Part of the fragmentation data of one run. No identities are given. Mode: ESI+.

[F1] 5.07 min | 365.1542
mz:363.2095 ab:100 / mz:349.3228 ab:44 / mz:348.2576 ab:38 / mz:348.2238 ab:60 / mz:347.2117 ab:42 / mz:323.1201 ab:46
mz:280.8906 ab:54 / mz:215.0617 ab:40 / mz:209.0457 ab:40 / mz:179.0149 ab:60 / mz:143.0823 ab:46 / mz:140.1156 ab:42
mz:107.0878 ab:48

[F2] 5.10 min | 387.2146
mz:385.2848 ab:6 / mz:385.2083 ab:5 / mz:333.1316 ab:7 / mz:332.1329 ab:15 / mz:331.1304 ab:100 / mz:293.2098 ab:5
mz:287.1356 ab:5 / mz:265.0657 ab:5 / mz:253.1708 ab:5 / mz:231.0786 ab:5 / mz:209.1116 ab:4 / mz:187.1002 ab:5
mz:175.0167 ab:19 / mz:174.0461 ab:4 / mz:135.1199 ab:6 / mz:132.0934 ab:5 / mz:129.0718 ab:5 / mz:127.0851 ab:5
mz:110.1042 ab:5 / mz:105.0300 ab:6 / mz:98.9832 ab:4 / mz:93.0703 ab:6

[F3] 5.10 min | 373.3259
mz:357.1933 ab:6 / mz:355.2543 ab:16 / mz:342.1913 ab:6 / mz:333.2147 ab:6 / mz:329.2129 ab:6 / mz:327.2916 ab:6
mz:323.2270 ab:6 / mz:312.1652 ab:6 / mz:290.1384 ab:7 / mz:289.1132 ab:6 / mz:277.2171 ab:6 / mz:277.1674 ab:6
mz:276.1588 ab:8 / mz:255.2522 ab:43 / mz:254.2471 ab:100 / mz:253.2166 ab:18 / mz:223.1244 ab:6 / mz:207.1412 ab:6
mz:177.1284 ab:5 / mz:149.0650 ab:6 / mz:120.0643 ab:5 / mz:111.1120 ab:6

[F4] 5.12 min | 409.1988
mz:392.2427 ab:74 / mz:386.1555 ab:93 / mz:357.2369 ab:74 / mz:355.2593 ab:74 / mz:333.0695 ab:100 / mz:303.0424 ab:78
mz:300.2627 ab:78 / mz:291.1246 ab:70 / mz:285.1849 ab:78 / mz:283.0703 ab:74 / mz:239.1432 ab:74 / mz:238.2079 ab:93
mz:219.1391 ab:81 / mz:210.1161 ab:74 / mz:205.0718 ab:81 / mz:193.1723 ab:85 / mz:193.1032 ab:78 / mz:167.1045 ab:81
mz:127.1097 ab:85 / mz:125.0626 ab:89 / mz:121.0991 ab:85 / mz:105.0707 ab:70

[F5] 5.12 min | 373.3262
mz:371.3036 ab:23 / mz:358.2182 ab:12 / mz:357.2820 ab:11 / mz:357.2136 ab:28 / mz:356.2115 ab:76 / mz:355.2559 ab:30
mz:341.1842 ab:11 / mz:340.1768 ab:16 / mz:285.1402 ab:10 / mz:255.2520 ab:16 / mz:254.2855 ab:11 / mz:254.2464 ab:100
mz:253.2264 ab:10 / mz:253.1802 ab:10 / mz:241.9446 ab:12 / mz:235.1205 ab:18 / mz:219.0920 ab:11 / mz:202.1017 ab:10
mz:196.0818 ab:11 / mz:169.0466 ab:11 / mz:159.0747 ab:25 / mz:116.0679 ab:10

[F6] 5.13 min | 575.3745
mz:558.3337 ab:21 / mz:557.3333 ab:99 / mz:555.3467 ab:16 / mz:540.3196 ab:22 / mz:539.3222 ab:33 / mz:537.3377 ab:13
mz:416.2320 ab:49 / mz:415.2341 ab:90 / mz:399.2370 ab:14 / mz:388.2339 ab:22 / mz:387.2395 ab:100 / mz:370.2349 ab:21
mz:369.2269 ab:46 / mz:367.2512 ab:14 / mz:313.1955 ab:14 / mz:245.1387 ab:31 / mz:228.1309 ab:25 / mz:227.1270 ab:98
mz:189.1117 ab:14 / mz:171.1010 ab:23 / mz:125.0967 ab:15 / mz:107.0848 ab:14

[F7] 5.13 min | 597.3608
mz:595.3464 ab:100 / mz:530.5268 ab:24 / mz:357.2707 ab:27 / mz:319.1862 ab:21 / mz:271.1597 ab:25 / mz:265.1745 ab:22
mz:255.0311 ab:19 / mz:233.1536 ab:26 / mz:221.0474 ab:19 / mz:191.0367 ab:19 / mz:190.1200 ab:20 / mz:189.1070 ab:20
mz:187.1056 ab:19 / mz:180.1043 ab:19 / mz:177.1125 ab:19 / mz:175.1328 ab:40 / mz:166.0870 ab:19 / mz:165.0892 ab:19
mz:147.1150 ab:33 / mz:123.0828 ab:23 / mz:113.0589 ab:20 / mz:101.0683 ab:21

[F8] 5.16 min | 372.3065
mz:372.3038 ab:7 / mz:370.2903 ab:13 / mz:357.2151 ab:10 / mz:356.2617 ab:13 / mz:356.2107 ab:18 / mz:355.2580 ab:100
mz:340.1761 ab:5 / mz:328.1966 ab:8 / mz:324.1786 ab:6 / mz:312.2169 ab:5 / mz:311.2648 ab:7 / mz:268.2598 ab:8
mz:255.2490 ab:6 / mz:251.1756 ab:5 / mz:214.2145 ab:11 / mz:197.1887 ab:11 / mz:179.1801 ab:6 / mz:176.1060 ab:8
mz:159.0767 ab:95 / mz:133.1077 ab:5 / mz:123.1177 ab:5 / mz:113.0707 ab:28

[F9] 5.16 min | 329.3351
mz:270.2673 ab:4 / mz:269.2673 ab:19 / mz:268.2632 ab:100 / mz:249.0815 ab:3 / mz:149.0596 ab:11 / mz:105.0341 ab:3

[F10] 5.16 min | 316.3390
mz:314.3239 ab:25 / mz:301.2927 ab:55 / mz:300.2886 ab:100 / mz:296.2211 ab:19 / mz:291.1927 ab:27 / mz:283.2645 ab:25
mz:283.1909 ab:18 / mz:282.2820 ab:46 / mz:279.2293 ab:49 / mz:264.2714 ab:39 / mz:264.1247 ab:18 / mz:261.2250 ab:22
mz:252.2607 ab:18 / mz:227.0588 ab:18 / mz:181.1144 ab:18 / mz:166.1716 ab:24 / mz:155.1829 ab:21 / mz:150.0614 ab:17
mz:149.0598 ab:31 / mz:131.0763 ab:19 / mz:105.0331 ab:69 / mz:103.0488 ab:20

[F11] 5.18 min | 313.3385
mz:311.2165 ab:28 / mz:281.2037 ab:20 / mz:280.2410 ab:20 / mz:279.2259 ab:31 / mz:278.2198 ab:21 / mz:277.2158 ab:14
mz:277.1789 ab:22 / mz:269.2624 ab:32 / mz:268.2624 ab:79 / mz:252.1975 ab:18 / mz:247.1680 ab:18 / mz:227.1008 ab:22
mz:170.1237 ab:20 / mz:149.0590 ab:100 / mz:125.0938 ab:26 / mz:121.1016 ab:17 / mz:107.0765 ab:29 / mz:106.0861 ab:18
mz:106.0369 ab:20 / mz:105.0341 ab:36

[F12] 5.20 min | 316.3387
mz:314.3257 ab:34 / mz:299.2304 ab:17 / mz:287.1595 ab:21 / mz:279.2347 ab:28 / mz:270.2636 ab:17 / mz:269.2627 ab:18
mz:214.0860 ab:26 / mz:165.1302 ab:21 / mz:151.1087 ab:17 / mz:151.0696 ab:17 / mz:149.0589 ab:100 / mz:125.0967 ab:15
mz:113.0929 ab:19 / mz:106.0820 ab:18 / mz:105.0335 ab:32

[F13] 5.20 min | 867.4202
mz:662.3244 ab:3 / mz:639.3790 ab:3 / mz:565.8159 ab:3 / mz:494.2864 ab:4 / mz:456.1775 ab:10 / mz:455.2784 ab:3
mz:455.1684 ab:17 / mz:454.2402 ab:6 / mz:454.1697 ab:16 / mz:453.1675 ab:100 / mz:451.3249 ab:6 / mz:437.1910 ab:5
mz:421.2812 ab:4 / mz:411.2460 ab:4 / mz:359.2467 ab:3 / mz:269.1622 ab:5 / mz:268.2534 ab:3 / mz:166.0589 ab:3
mz:149.0263 ab:3 / mz:146.1065 ab:3 / mz:119.0882 ab:5 / mz:102.0522 ab:3

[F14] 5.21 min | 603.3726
mz:586.3297 ab:9 / mz:585.3251 ab:32 / mz:568.3237 ab:12 / mz:567.3162 ab:48 / mz:549.3019 ab:12 / mz:417.2371 ab:6
mz:416.2376 ab:35 / mz:415.3285 ab:4 / mz:415.2340 ab:100 / mz:399.2299 ab:5 / mz:398.2248 ab:8 / mz:397.2221 ab:68
mz:379.2066 ab:6 / mz:228.1315 ab:12 / mz:227.1281 ab:60 / mz:189.1117 ab:7 / mz:177.1154 ab:4 / mz:171.1006 ab:4
mz:153.0914 ab:8 / mz:133.0857 ab:4 / mz:125.0963 ab:21 / mz:97.1003 ab:10

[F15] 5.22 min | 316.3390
mz:314.3232 ab:21 / mz:313.3206 ab:24 / mz:303.1502 ab:32 / mz:301.2942 ab:31 / mz:301.1493 ab:35 / mz:297.1844 ab:29
mz:296.2397 ab:26 / mz:279.2294 ab:25 / mz:269.2720 ab:37 / mz:251.1065 ab:29 / mz:249.1884 ab:29 / mz:239.2005 ab:35
mz:230.1160 ab:31 / mz:195.1367 ab:28 / mz:151.0648 ab:32 / mz:150.0670 ab:32 / mz:149.0611 ab:100 / mz:135.1178 ab:28
mz:133.1009 ab:29 / mz:106.0862 ab:28 / mz:105.0374 ab:91

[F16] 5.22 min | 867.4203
mz:846.5676 ab:11 / mz:683.1157 ab:7 / mz:576.3494 ab:6 / mz:564.8566 ab:7 / mz:538.3180 ab:9 / mz:454.1716 ab:20
mz:453.1688 ab:100 / mz:438.2033 ab:9 / mz:437.2007 ab:7 / mz:433.2523 ab:6 / mz:416.2650 ab:6 / mz:397.2362 ab:6
mz:351.1871 ab:8 / mz:300.0324 ab:7 / mz:299.1721 ab:6 / mz:222.1606 ab:7 / mz:211.1090 ab:6 / mz:198.0329 ab:7
mz:185.0826 ab:6 / mz:166.0821 ab:7 / mz:145.0293 ab:6 / mz:117.0576 ab:7

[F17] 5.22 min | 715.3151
mz:697.4225 ab:8 / mz:666.1627 ab:10 / mz:521.2177 ab:9 / mz:451.2592 ab:9 / mz:442.1953 ab:9 / mz:433.3475 ab:9
mz:328.1656 ab:12 / mz:327.1611 ab:19 / mz:315.2033 ab:9 / mz:236.0438 ab:8 / mz:221.1171 ab:11 / mz:203.1103 ab:8
mz:178.0552 ab:14 / mz:177.0547 ab:100 / mz:169.0830 ab:8 / mz:162.9938 ab:9 / mz:146.0327 ab:8 / mz:145.0278 ab:39
mz:144.0734 ab:9 / mz:137.0583 ab:16 / mz:124.0797 ab:8 / mz:117.0327 ab:24

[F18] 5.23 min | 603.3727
mz:601.3766 ab:7 / mz:587.3337 ab:9 / mz:586.3326 ab:21 / mz:585.3268 ab:51 / mz:577.8489 ab:8 / mz:570.3301 ab:9
mz:568.3184 ab:14 / mz:567.3182 ab:41 / mz:549.3003 ab:7 / mz:466.1190 ab:7 / mz:416.2354 ab:25 / mz:415.2325 ab:100
mz:398.2240 ab:15 / mz:397.2213 ab:19 / mz:343.2075 ab:7 / mz:295.6884 ab:7 / mz:245.1353 ab:11 / mz:228.1279 ab:17
mz:227.1279 ab:53 / mz:168.1124 ab:7 / mz:125.0943 ab:12 / mz:97.1011 ab:11

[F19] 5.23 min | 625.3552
mz:623.3054 ab:75 / mz:596.3564 ab:82 / mz:594.3676 ab:75 / mz:587.3338 ab:100 / mz:584.2948 ab:82 / mz:446.7892 ab:82
mz:439.1985 ab:79 / mz:437.1945 ab:75 / mz:401.1488 ab:79 / mz:372.1809 ab:93 / mz:274.1771 ab:93 / mz:257.1599 ab:93
mz:245.0753 ab:75 / mz:229.1459 ab:71 / mz:223.1425 ab:89 / mz:199.1199 ab:71 / mz:187.1548 ab:86 / mz:186.1417 ab:71
mz:138.0640 ab:75 / mz:131.0696 ab:75 / mz:124.0819 ab:82 / mz:91.0522 ab:82

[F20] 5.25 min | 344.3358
mz:327.3041 ab:10 / mz:327.2344 ab:6 / mz:326.3003 ab:16 / mz:317.1475 ab:6 / mz:309.2987 ab:25 / mz:308.2928 ab:100
mz:278.2899 ab:23 / mz:276.2648 ab:9 / mz:261.0545 ab:6 / mz:242.2487 ab:15 / mz:240.2372 ab:11 / mz:222.1308 ab:6
mz:195.1755 ab:5 / mz:164.0778 ab:14 / mz:163.0741 ab:48 / mz:152.0780 ab:6 / mz:121.0839 ab:7 / mz:112.0816 ab:6
mz:106.0379 ab:5 / mz:105.0353 ab:8 / mz:99.0420 ab:6 / mz:95.0902 ab:5

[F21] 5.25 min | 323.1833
mz:308.2969 ab:25 / mz:308.1437 ab:23 / mz:285.2790 ab:25 / mz:269.1154 ab:21 / mz:237.0956 ab:26 / mz:217.1191 ab:29
mz:191.1069 ab:33 / mz:177.0885 ab:46 / mz:176.0832 ab:100 / mz:171.0820 ab:22 / mz:170.0771 ab:24 / mz:161.0592 ab:37
mz:157.0652 ab:23 / mz:153.0513 ab:29 / mz:151.0743 ab:63 / mz:147.0806 ab:27 / mz:146.0731 ab:25 / mz:140.0897 ab:21
mz:133.0646 ab:72 / mz:115.0537 ab:29 / mz:107.0482 ab:45 / mz:103.0519 ab:31

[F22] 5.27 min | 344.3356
mz:326.3059 ab:8 / mz:310.3041 ab:4 / mz:309.2991 ab:22 / mz:308.2937 ab:100 / mz:306.2781 ab:7 / mz:291.2669 ab:6
mz:290.2862 ab:7 / mz:279.2876 ab:6 / mz:278.2819 ab:10 / mz:243.0781 ab:4 / mz:214.2159 ab:6 / mz:197.1885 ab:9
mz:169.0908 ab:4 / mz:165.1559 ab:4 / mz:164.0759 ab:6 / mz:163.0751 ab:45 / mz:147.0774 ab:10 / mz:137.0613 ab:4
mz:130.0492 ab:20 / mz:106.0370 ab:5 / mz:105.0340 ab:8 / mz:94.0609 ab:4

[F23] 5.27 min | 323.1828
mz:321.2024 ab:25 / mz:321.1096 ab:100 / mz:305.1820 ab:15 / mz:285.2798 ab:27 / mz:270.1167 ab:16 / mz:227.1031 ab:33
mz:221.0655 ab:16 / mz:201.0880 ab:15 / mz:189.0923 ab:24 / mz:185.0969 ab:22 / mz:177.0870 ab:31 / mz:176.0844 ab:22
mz:171.0806 ab:20 / mz:168.0582 ab:21 / mz:159.1008 ab:17 / mz:151.0756 ab:21 / mz:136.0484 ab:17 / mz:133.0664 ab:41
mz:128.0638 ab:21 / mz:117.0698 ab:23 / mz:115.0550 ab:21 / mz:105.0689 ab:23

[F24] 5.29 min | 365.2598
mz:363.2180 ab:65 / mz:311.2622 ab:83 / mz:275.1958 ab:100 / mz:227.0589 ab:83 / mz:171.0352 ab:83 / mz:166.0769 ab:91
mz:152.0339 ab:91 / mz:119.0817 ab:96

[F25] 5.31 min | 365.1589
mz:349.2275 ab:96 / mz:340.0647 ab:83 / mz:329.2471 ab:78 / mz:323.1413 ab:91 / mz:321.8609 ab:78 / mz:293.2182 ab:87
mz:257.1979 ab:83 / mz:253.1424 ab:100 / mz:225.1783 ab:87 / mz:137.1334 ab:87 / mz:109.1010 ab:87

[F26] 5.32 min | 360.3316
mz:358.1661 ab:8 / mz:327.2501 ab:7 / mz:327.2106 ab:7 / mz:325.1997 ab:7 / mz:318.1254 ab:8 / mz:298.0176 ab:10
mz:296.1090 ab:7 / mz:291.1928 ab:8 / mz:285.0677 ab:7 / mz:256.2358 ab:8 / mz:255.2314 ab:22 / mz:232.0744 ab:7
mz:223.1038 ab:7 / mz:201.1492 ab:5 / mz:164.0787 ab:12 / mz:163.0744 ab:100 / mz:132.1015 ab:16 / mz:130.0790 ab:8
mz:125.0582 ab:8 / mz:107.0816 ab:8 / mz:105.0320 ab:20

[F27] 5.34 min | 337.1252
mz:335.2213 ab:100 / mz:291.2341 ab:14 / mz:291.1127 ab:16 / mz:280.2645 ab:16 / mz:277.1758 ab:15 / mz:254.1399 ab:16
mz:253.1109 ab:16 / mz:229.9863 ab:18 / mz:225.0919 ab:19 / mz:212.0864 ab:23 / mz:209.1866 ab:16 / mz:193.1006 ab:17
mz:173.1321 ab:16 / mz:155.0418 ab:17 / mz:151.0916 ab:18 / mz:125.0583 ab:19 / mz:98.0256 ab:23

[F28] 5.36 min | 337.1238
mz:335.2175 ab:100 / mz:335.1794 ab:36 / mz:319.2115 ab:14 / mz:313.2155 ab:13 / mz:295.1518 ab:16 / mz:235.0917 ab:17
mz:216.1272 ab:18 / mz:215.0646 ab:15 / mz:202.0257 ab:13 / mz:185.0284 ab:16 / mz:183.0999 ab:13 / mz:157.1258 ab:13
mz:110.0584 ab:16 / mz:105.0341 ab:15 / mz:103.0549 ab:15

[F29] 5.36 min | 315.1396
mz:313.2788 ab:6 / mz:313.1662 ab:6 / mz:277.2091 ab:5 / mz:259.1499 ab:6 / mz:251.1946 ab:6 / mz:245.2348 ab:5
mz:212.0838 ab:6 / mz:195.1422 ab:5 / mz:179.1479 ab:6 / mz:177.0979 ab:7 / mz:173.0249 ab:6 / mz:163.0743 ab:6
mz:150.0618 ab:16 / mz:149.0589 ab:100 / mz:148.8274 ab:6 / mz:135.1200 ab:6 / mz:115.0528 ab:6 / mz:109.0304 ab:6
mz:106.0881 ab:5 / mz:106.0354 ab:6 / mz:105.0322 ab:12 / mz:99.0400 ab:5

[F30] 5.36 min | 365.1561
mz:363.1461 ab:73 / mz:329.1771 ab:73 / mz:328.2111 ab:92 / mz:317.2041 ab:77 / mz:317.0944 ab:77 / mz:313.0923 ab:85
mz:305.2132 ab:81 / mz:297.1842 ab:85 / mz:285.8302 ab:81 / mz:283.1476 ab:81 / mz:281.8744 ab:73 / mz:253.1742 ab:85
mz:251.0938 ab:77 / mz:249.1463 ab:73 / mz:245.1873 ab:100 / mz:243.1016 ab:62 / mz:209.0658 ab:77 / mz:187.1466 ab:81
mz:165.0843 ab:92 / mz:164.0819 ab:96 / mz:128.9635 ab:73

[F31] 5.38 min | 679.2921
mz:676.3616 ab:6 / mz:665.3521 ab:7 / mz:659.3845 ab:6 / mz:578.1789 ab:6 / mz:498.5703 ab:7 / mz:399.2835 ab:6
mz:366.1373 ab:56 / mz:365.1924 ab:11 / mz:365.1359 ab:100 / mz:356.2086 ab:6 / mz:338.1058 ab:24 / mz:337.1045 ab:86
mz:250.1245 ab:6 / mz:243.0843 ab:6 / mz:227.1279 ab:7 / mz:215.1434 ab:10 / mz:189.1183 ab:7 / mz:163.0750 ab:6
mz:161.0931 ab:6 / mz:135.0808 ab:6 / mz:133.0867 ab:6 / mz:118.1140 ab:6

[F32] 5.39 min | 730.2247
mz:538.6548 ab:9 / mz:525.7166 ab:9 / mz:437.0899 ab:9 / mz:435.0834 ab:27 / mz:434.0773 ab:90 / mz:417.0673 ab:21
mz:416.0657 ab:100 / mz:413.2780 ab:9 / mz:393.2323 ab:10 / mz:387.2469 ab:16 / mz:345.0664 ab:10 / mz:327.0518 ab:12
mz:291.1964 ab:9 / mz:267.0507 ab:14 / mz:265.0434 ab:10 / mz:201.1246 ab:11 / mz:197.0134 ab:14 / mz:180.0166 ab:11
mz:177.1151 ab:9 / mz:149.0586 ab:37 / mz:99.0559 ab:9 / mz:98.0749 ab:9

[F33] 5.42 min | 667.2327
mz:665.3485 ab:8 / mz:509.2631 ab:7 / mz:508.7551 ab:7 / mz:386.0425 ab:7 / mz:358.6666 ab:7 / mz:356.2046 ab:7
mz:356.1783 ab:11 / mz:355.0854 ab:12 / mz:354.0820 ab:36 / mz:353.0783 ab:100 / mz:351.3322 ab:6 / mz:351.1189 ab:11
mz:337.1051 ab:15 / mz:275.0500 ab:6 / mz:230.0948 ab:6 / mz:203.1405 ab:6 / mz:199.0357 ab:6 / mz:183.1052 ab:6
mz:149.0627 ab:6 / mz:139.0703 ab:6 / mz:125.0938 ab:6 / mz:105.0341 ab:12

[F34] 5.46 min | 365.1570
mz:363.2523 ab:89 / mz:363.2162 ab:46 / mz:363.1609 ab:79 / mz:343.0602 ab:93 / mz:329.2169 ab:89 / mz:285.1215 ab:82
mz:280.1414 ab:89 / mz:278.1351 ab:100 / mz:211.1292 ab:68 / mz:195.1144 ab:68 / mz:185.1421 ab:71 / mz:171.1211 ab:75
mz:151.0745 ab:68 / mz:105.0708 ab:86

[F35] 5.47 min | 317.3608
mz:300.2598 ab:4 / mz:281.2478 ab:8 / mz:274.9184 ab:4 / mz:268.9320 ab:4 / mz:263.2423 ab:11 / mz:245.2237 ab:11
mz:180.1847 ab:4 / mz:167.1472 ab:6 / mz:162.1446 ab:5 / mz:157.1209 ab:5 / mz:151.0599 ab:7 / mz:151.0110 ab:4
mz:150.0645 ab:20 / mz:149.0598 ab:100 / mz:141.9574 ab:5 / mz:139.1139 ab:4 / mz:123.1227 ab:4 / mz:109.1020 ab:6
mz:107.0426 ab:4 / mz:105.0688 ab:9 / mz:105.0335 ab:23 / mz:102.0041 ab:4

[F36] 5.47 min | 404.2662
mz:372.2425 ab:5 / mz:371.2473 ab:7 / mz:260.1552 ab:6 / mz:251.1034 ab:5 / mz:249.0723 ab:5 / mz:245.1409 ab:9
mz:238.1512 ab:24 / mz:237.1483 ab:100 / mz:227.1334 ab:12 / mz:225.1249 ab:5 / mz:201.1461 ab:12 / mz:192.1083 ab:16
mz:191.1070 ab:92 / mz:173.0930 ab:12 / mz:155.0618 ab:6 / mz:153.0900 ab:5 / mz:148.0137 ab:5 / mz:135.0802 ab:23
mz:128.9614 ab:5 / mz:128.0738 ab:5 / mz:107.0484 ab:22 / mz:92.0586 ab:5

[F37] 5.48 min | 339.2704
mz:337.2034 ab:3 / mz:337.1046 ab:100 / mz:247.1171 ab:4

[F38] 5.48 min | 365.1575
mz:363.2260 ab:100 / mz:356.2012 ab:63 / mz:341.1335 ab:59 / mz:327.1349 ab:50 / mz:271.1995 ab:66 / mz:257.1887 ab:59
mz:257.1058 ab:91 / mz:253.2218 ab:63 / mz:232.0322 ab:78 / mz:225.2294 ab:59 / mz:164.0795 ab:63 / mz:133.1032 ab:59
mz:130.9331 ab:72 / mz:111.0807 ab:72

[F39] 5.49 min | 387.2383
mz:385.3129 ab:10 / mz:370.2801 ab:8 / mz:369.2765 ab:39 / mz:281.2468 ab:5 / mz:255.2347 ab:4 / mz:238.1534 ab:5
mz:237.1490 ab:40 / mz:193.1940 ab:4 / mz:192.1113 ab:11 / mz:191.1065 ab:100 / mz:175.1120 ab:4 / mz:173.0970 ab:19
mz:159.0754 ab:34 / mz:147.0794 ab:10 / mz:145.0647 ab:6 / mz:135.0795 ab:11 / mz:132.1011 ab:6 / mz:121.1015 ab:4
mz:117.0696 ab:6 / mz:115.0534 ab:4 / mz:113.0732 ab:8 / mz:105.0704 ab:4

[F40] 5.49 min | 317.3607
mz:315.1919 ab:6 / mz:295.1520 ab:9 / mz:281.2440 ab:8 / mz:281.1873 ab:8 / mz:263.2480 ab:7 / mz:258.2803 ab:8
mz:253.2629 ab:9 / mz:251.1664 ab:7 / mz:246.1909 ab:8 / mz:245.2310 ab:7 / mz:193.1560 ab:14 / mz:193.0124 ab:8
mz:179.0044 ab:7 / mz:150.0612 ab:15 / mz:149.0594 ab:100 / mz:123.1177 ab:7 / mz:120.0841 ab:8 / mz:106.0381 ab:6
mz:105.0346 ab:27 / mz:103.0953 ab:9 / mz:99.0440 ab:7 / mz:95.0865 ab:8

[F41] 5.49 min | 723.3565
mz:721.3883 ab:7 / mz:721.3234 ab:6 / mz:645.3119 ab:7 / mz:409.1966 ab:14 / mz:385.2425 ab:5 / mz:340.7150 ab:5
mz:340.2161 ab:5 / mz:339.2480 ab:7 / mz:338.1056 ab:19 / mz:337.1045 ab:100 / mz:335.1342 ab:6 / mz:328.1933 ab:5
mz:328.0997 ab:6 / mz:305.1717 ab:5 / mz:291.1862 ab:6 / mz:289.1813 ab:5 / mz:285.1888 ab:8 / mz:259.1629 ab:5
mz:235.1192 ab:6 / mz:221.1335 ab:9 / mz:142.0853 ab:5 / mz:91.0492 ab:6

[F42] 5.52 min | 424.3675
mz:422.3063 ab:42 / mz:389.2997 ab:30 / mz:380.1629 ab:30 / mz:369.2641 ab:32 / mz:361.0240 ab:37 / mz:341.1260 ab:37
mz:340.6892 ab:30 / mz:337.1003 ab:31 / mz:306.2493 ab:34 / mz:305.3280 ab:35 / mz:305.2475 ab:100 / mz:301.1578 ab:32
mz:280.1514 ab:30 / mz:251.1790 ab:31 / mz:237.0223 ab:32 / mz:223.1412 ab:46 / mz:221.1572 ab:34 / mz:171.1029 ab:34
mz:170.0513 ab:31 / mz:163.0776 ab:30 / mz:133.1021 ab:30 / mz:97.1047 ab:32

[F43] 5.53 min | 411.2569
mz:409.2892 ab:41 / mz:408.2838 ab:100 / mz:393.2767 ab:57 / mz:374.2513 ab:36 / mz:369.2760 ab:34 / mz:357.2939 ab:36
mz:351.1871 ab:34 / mz:345.2216 ab:39 / mz:341.1224 ab:41 / mz:321.2467 ab:43 / mz:313.1805 ab:41 / mz:263.1340 ab:38
mz:237.2244 ab:38 / mz:233.1206 ab:34 / mz:230.0919 ab:38 / mz:223.1752 ab:41 / mz:141.0185 ab:34 / mz:121.1037 ab:49
mz:113.0930 ab:33 / mz:113.0591 ab:38 / mz:105.0729 ab:39 / mz:97.0675 ab:33

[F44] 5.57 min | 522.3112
mz:520.3392 ab:59 / mz:469.3092 ab:5 / mz:350.2646 ab:4 / mz:338.2825 ab:11 / mz:337.2704 ab:24 / mz:337.1295 ab:7
mz:293.1038 ab:6 / mz:235.2197 ab:5 / mz:229.1458 ab:4 / mz:209.1520 ab:5 / mz:193.0871 ab:6 / mz:184.0737 ab:100
mz:184.0291 ab:4 / mz:182.1192 ab:5 / mz:151.0671 ab:5 / mz:149.0575 ab:14 / mz:128.0597 ab:4 / mz:124.9991 ab:15
mz:115.1146 ab:4 / mz:105.0324 ab:8 / mz:98.9819 ab:6 / mz:95.0861 ab:5

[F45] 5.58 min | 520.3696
mz:518.3135 ab:3 / mz:502.3296 ab:4 / mz:337.2730 ab:6 / mz:185.0770 ab:10 / mz:184.0730 ab:100 / mz:163.0731 ab:4
mz:149.0591 ab:4 / mz:124.9990 ab:13 / mz:123.0820 ab:3

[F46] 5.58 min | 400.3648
mz:398.3246 ab:10 / mz:381.2672 ab:5 / mz:381.1055 ab:6 / mz:366.2179 ab:6 / mz:300.1556 ab:4 / mz:282.3186 ab:5
mz:282.2511 ab:19 / mz:281.2476 ab:100 / mz:281.1866 ab:3 / mz:279.1607 ab:5 / mz:250.1843 ab:5 / mz:211.9256 ab:5
mz:209.1143 ab:4 / mz:205.1860 ab:5 / mz:200.1959 ab:6 / mz:193.9166 ab:8 / mz:163.0719 ab:5 / mz:141.0893 ab:5
mz:111.1101 ab:5 / mz:99.0480 ab:5 / mz:95.0817 ab:6

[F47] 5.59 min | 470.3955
mz:455.3385 ab:12 / mz:454.3470 ab:10 / mz:453.3412 ab:100 / mz:409.3162 ab:11 / mz:358.0497 ab:9 / mz:327.2044 ab:29
mz:277.3433 ab:9 / mz:277.1480 ab:9 / mz:260.2259 ab:13 / mz:259.2256 ab:23 / mz:233.1965 ab:8 / mz:221.1413 ab:16
mz:217.2159 ab:7 / mz:215.2019 ab:21 / mz:197.1610 ab:9 / mz:190.9518 ab:11 / mz:177.1136 ab:17 / mz:171.1747 ab:10
mz:143.0871 ab:8 / mz:134.0867 ab:7 / mz:133.0866 ab:13 / mz:125.0961 ab:8

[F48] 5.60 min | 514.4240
mz:499.3773 ab:13 / mz:498.3706 ab:38 / mz:497.3704 ab:100 / mz:453.3428 ab:10 / mz:409.3154 ab:12 / mz:373.1982 ab:12
mz:371.2264 ab:39 / mz:269.1928 ab:10 / mz:263.2334 ab:23 / mz:259.2282 ab:28 / mz:231.1033 ab:9 / mz:227.0830 ab:9
mz:221.1366 ab:9 / mz:215.2009 ab:20 / mz:209.1148 ab:9 / mz:177.1120 ab:28 / mz:175.0919 ab:10 / mz:171.1714 ab:16
mz:167.1394 ab:10 / mz:157.1034 ab:11 / mz:133.0844 ab:29 / mz:105.0705 ab:9

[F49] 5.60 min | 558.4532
mz:543.4108 ab:22 / mz:542.3965 ab:33 / mz:541.3924 ab:100 / mz:497.3703 ab:13 / mz:440.2492 ab:9 / mz:426.1720 ab:11
mz:416.2557 ab:8 / mz:415.2572 ab:15 / mz:321.2491 ab:8 / mz:259.2299 ab:13 / mz:227.1267 ab:10 / mz:221.1330 ab:15
mz:215.2012 ab:18 / mz:177.1125 ab:9 / mz:171.1747 ab:22 / mz:147.1200 ab:8 / mz:141.9692 ab:8 / mz:133.0844 ab:27
mz:127.1474 ab:8 / mz:119.0514 ab:9 / mz:111.1163 ab:9 / mz:99.0440 ab:9

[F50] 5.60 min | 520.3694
mz:486.3274 ab:8 / mz:446.2683 ab:7 / mz:387.0552 ab:7 / mz:361.2772 ab:8 / mz:356.2687 ab:8 / mz:337.2722 ab:17
mz:272.1497 ab:7 / mz:263.2418 ab:7 / mz:251.1664 ab:7 / mz:249.1758 ab:7 / mz:245.0691 ab:7 / mz:243.0533 ab:8
mz:226.1223 ab:7 / mz:187.0379 ab:7 / mz:185.0777 ab:10 / mz:184.0724 ab:100 / mz:183.1053 ab:7 / mz:181.1253 ab:7
mz:165.1712 ab:8 / mz:165.1303 ab:8 / mz:163.0758 ab:11 / mz:124.9991 ab:21

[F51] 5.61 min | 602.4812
mz:587.4225 ab:21 / mz:586.4192 ab:30 / mz:585.4214 ab:100 / mz:569.3350 ab:46 / mz:525.2927 ab:13 / mz:415.2321 ab:21
mz:409.3093 ab:16 / mz:395.1863 ab:14 / mz:309.1878 ab:18 / mz:265.1636 ab:26 / mz:259.2318 ab:17 / mz:231.1637 ab:13
mz:227.1309 ab:35 / mz:221.1433 ab:18 / mz:215.1996 ab:26 / mz:199.1284 ab:14 / mz:196.9601 ab:13 / mz:180.1313 ab:14
mz:177.9897 ab:13 / mz:177.1097 ab:18 / mz:133.0877 ab:41 / mz:121.0686 ab:14

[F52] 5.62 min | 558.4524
mz:543.3990 ab:15 / mz:542.3942 ab:40 / mz:541.3954 ab:100 / mz:521.3535 ab:12 / mz:507.3675 ab:9 / mz:507.3227 ab:9
mz:419.2070 ab:10 / mz:415.2555 ab:12 / mz:371.2458 ab:9 / mz:327.1949 ab:9 / mz:309.1754 ab:10 / mz:287.9216 ab:9
mz:262.1899 ab:10 / mz:259.2262 ab:31 / mz:215.1995 ab:18 / mz:177.1090 ab:20 / mz:175.1313 ab:9 / mz:165.1308 ab:12
mz:143.1048 ab:14 / mz:133.0853 ab:18 / mz:104.0645 ab:9 / mz:91.0580 ab:12

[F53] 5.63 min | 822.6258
mz:820.5231 ab:44 / mz:806.5531 ab:51 / mz:805.5553 ab:100 / mz:730.7421 ab:39 / mz:668.2683 ab:39 / mz:541.3947 ab:51
mz:526.2365 ab:37 / mz:522.7623 ab:39 / mz:487.3101 ab:40 / mz:469.2536 ab:39 / mz:454.0849 ab:39 / mz:437.2052 ab:39
mz:342.9977 ab:40 / mz:291.1353 ab:44 / mz:280.0982 ab:42 / mz:259.9541 ab:39 / mz:226.0805 ab:39 / mz:201.1112 ab:37
mz:175.0971 ab:37 / mz:150.0963 ab:42 / mz:126.0608 ab:42 / mz:105.0729 ab:46

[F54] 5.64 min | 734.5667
mz:732.4075 ab:58 / mz:731.4120 ab:56 / mz:719.4943 ab:56 / mz:718.5052 ab:58 / mz:717.4989 ab:100 / mz:667.4259 ab:54
mz:571.0258 ab:50 / mz:485.8104 ab:64 / mz:431.2602 ab:52 / mz:415.2395 ab:56 / mz:365.1322 ab:50 / mz:364.1740 ab:50
mz:363.1558 ab:73 / mz:295.1794 ab:50 / mz:205.1263 ab:48 / mz:175.1320 ab:46 / mz:175.0972 ab:50 / mz:165.0947 ab:46
mz:133.0872 ab:79 / mz:122.1056 ab:48 / mz:117.0921 ab:64 / mz:97.0636 ab:52

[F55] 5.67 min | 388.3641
mz:370.1967 ab:11 / mz:362.1958 ab:9 / mz:359.0207 ab:8 / mz:352.3018 ab:9 / mz:349.1815 ab:9 / mz:341.1295 ab:8
mz:332.1887 ab:8 / mz:331.0844 ab:8 / mz:312.0322 ab:9 / mz:301.0283 ab:9 / mz:290.1556 ab:11 / mz:270.2488 ab:31
mz:269.2475 ab:100 / mz:267.1578 ab:9 / mz:255.2250 ab:8 / mz:247.0899 ab:8 / mz:219.1128 ab:10 / mz:159.0810 ab:15
mz:129.0990 ab:9 / mz:127.1121 ab:9 / mz:106.0738 ab:11 / mz:95.0878 ab:8

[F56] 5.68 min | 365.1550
mz:363.2502 ab:45 / mz:363.2058 ab:68 / mz:363.1638 ab:100 / mz:334.6573 ab:74 / mz:332.0329 ab:74 / mz:324.1286 ab:77
mz:284.1118 ab:71 / mz:263.1725 ab:77 / mz:245.1032 ab:77 / mz:217.1924 ab:61 / mz:217.1572 ab:65 / mz:209.1175 ab:81
mz:199.8584 ab:61 / mz:171.1132 ab:71 / mz:164.9438 ab:77

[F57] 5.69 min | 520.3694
mz:518.3296 ab:23 / mz:517.3847 ab:32 / mz:503.3400 ab:30 / mz:502.2816 ab:21 / mz:499.4893 ab:23 / mz:487.3448 ab:19
mz:459.1827 ab:23 / mz:399.8834 ab:21 / mz:359.9820 ab:23 / mz:337.2705 ab:33 / mz:265.1112 ab:20 / mz:261.1144 ab:19
mz:184.0731 ab:100 / mz:183.0595 ab:19 / mz:177.1365 ab:20 / mz:177.0942 ab:19 / mz:163.0747 ab:19 / mz:146.1041 ab:19
mz:125.0004 ab:44 / mz:111.1184 ab:21 / mz:105.1095 ab:20 / mz:104.1084 ab:42

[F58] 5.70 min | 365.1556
mz:363.2238 ab:80 / mz:363.1639 ab:76 / mz:355.6870 ab:92 / mz:352.6900 ab:76 / mz:345.1660 ab:92 / mz:310.2493 ab:80
mz:307.0952 ab:92 / mz:231.1092 ab:100 / mz:215.1258 ab:80 / mz:165.0945 ab:76 / mz:125.0560 ab:80 / mz:119.9990 ab:84

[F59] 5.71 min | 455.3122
mz:453.3355 ab:15 / mz:440.3157 ab:20 / mz:437.2381 ab:21 / mz:434.0716 ab:14 / mz:405.2245 ab:19 / mz:395.1109 ab:19
mz:390.1551 ab:19 / mz:314.2783 ab:16 / mz:313.2718 ab:38 / mz:297.1465 ab:20 / mz:270.2212 ab:21 / mz:269.1764 ab:20
mz:267.1132 ab:14 / mz:266.1105 ab:100 / mz:258.2002 ab:19 / mz:237.1446 ab:25 / mz:215.0267 ab:21 / mz:191.1386 ab:23
mz:149.0555 ab:20 / mz:147.1151 ab:19

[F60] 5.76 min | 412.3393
mz:412.3361 ab:19 / mz:397.6579 ab:8 / mz:397.3004 ab:14 / mz:396.2952 ab:37 / mz:395.2922 ab:100 / mz:394.3087 ab:15
mz:377.2780 ab:11 / mz:375.2790 ab:9 / mz:369.1649 ab:8 / mz:350.2675 ab:8 / mz:285.0646 ab:9 / mz:238.2176 ab:7
mz:227.0891 ab:8 / mz:219.2004 ab:8 / mz:219.1719 ab:7 / mz:164.1177 ab:8 / mz:160.0793 ab:9 / mz:159.0752 ab:44
mz:143.0705 ab:8 / mz:141.1248 ab:9 / mz:132.1038 ab:7 / mz:113.0707 ab:12

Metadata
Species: Homo sapiens
Instrument: maXis
Material: skin swab
Data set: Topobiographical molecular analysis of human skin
